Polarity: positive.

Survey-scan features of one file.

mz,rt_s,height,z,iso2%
595.234,656,2.0e1,-,-
1016.450,657,2.1e1,-,-
186.959,659,4.0e1,-,-
115.970,659,2.3e1,-,-
577.234,659,6.4e1,-,-
110.021,659,2.7e1,-,-
279.212,659,2.5e1,-,-
100.513,660,2.9e1,-,-
317.190,660,2.6e1,-,-
351.131,660,3.3e1,-,-
333.123,660,3.1e1,-,-
158.004,660,2.8e1,-,-
184.983,660,2.7e1,-,-
553.388,661,1.7e1,-,-
432.858,661,2.0e1,-,-
113.968,662,4.1e1,-,-
139.989,662,3.0e1,-,-
128.954,662,2.9e1,-,-
430.853,662,2.1e1,-,-
186.954,663,3.3e1,-,-
111.522,663,2.0e1,-,-
154.995,664,1.5e1,-,-
141.962,665,3.2e1,-,-
186.958,665,2.9e1,-,-
563.142,665,2.1e1,-,-
696.338,665,1.8e1,-,-
543.179,666,1.6e1,-,-
1011.421,666,3.0e1,-,-
337.261,667,3.0e1,-,-
469.097,667,2.6e1,-,-
559.131,667,8.0e1,-,-
259.196,667,3.5e1,-,-
469.087,667,2.7e1,-,-
558.122,668,7.8e1,-,-
701.315,668,5.5e1,-,-
158.960,668,5.3e1,-,-
1031.362,668,3.7e1,1,-
560.127,668,3.4e1,-,-
494.286,669,2.9e1,-,-
563.127,669,2.8e1,-,-
1067.340,669,2.1e1,-,-
488.212,669,6.8e1,-,-
307.176,669,2.2e1,-,-
184.986,669,2.0e1,-,-
1063.326,670,3.8e1,-,-
186.954,670,2.4e1,-,-
506.225,670,8.0e1,-,-
561.133,670,6.5e1,-,-
1065.321,670,3.1e1,-,-
291.181,671,3.0e1,-,-
494.294,671,2.9e1,-,-
141.958,671,2.4e1,-,-
1025.507,672,2.5e1,-,-
115.965,672,2.4e1,-,-
410.161,673,2.0e1,-,-
634.151,673,1.6e1,-,-
997.539,674,6.1e1,-,-
338.260,674,4.4e1,-,-
622.218,674,2.3e1,-,-
501.245,674,1.5e1,-,-
955.486,674,5.0e1,-,-
997.523,675,7.3e1,-,-
1040.588,675,4.3e1,-,-
1152.416,675,1.8e1,-,-
392.168,675,1.8e1,-,-
412.188,675,6.3e1,-,-
184.069,675,2.3e1,-,-
574.205,675,1.6e1,-,-
637.155,676,5.1e1,-,-
287.616,676,3.1e1,-,-
240.093,676,2.9e1,-,-
582.232,676,2.1e1,-,-
412.183,676,8.1e1,-,-
998.538,676,4.2e1,-,-
502.296,676,2.9e1,-,-
620.214,676,2.2e1,-,-
481.271,676,2.1e1,-,-
186.959,676,2.1e1,-,-
639.156,677,2.2e1,-,-
1120.462,677,2.7e1,-,-
130.970,677,2.3e1,-,-
278.613,677,1.9e1,-,-
992.501,677,1.7e1,-,-
632.152,678,6.2e1,-,-
1120.496,678,2.4e1,-,-
1056.538,678,8.2e1,-,-
115.970,678,1.9e1,-,-
544.745,678,1.7e1,-,-
1154.443,678,1.5e1,-,-
547.750,679,1.9e1,-,-
619.208,679,4.5e1,-,-
636.142,679,3.9e1,-,-
546.756,679,3.1e1,-,-
533.309,679,2.9e1,-,-
617.194,679,2.3e1,-,-
498.283,680,3.6e1,-,-
100.510,680,2.2e1,-,-
1151.398,680,2.1e1,-,-
553.222,680,2.0e1,-,-
569.196,680,1.8e1,-,-
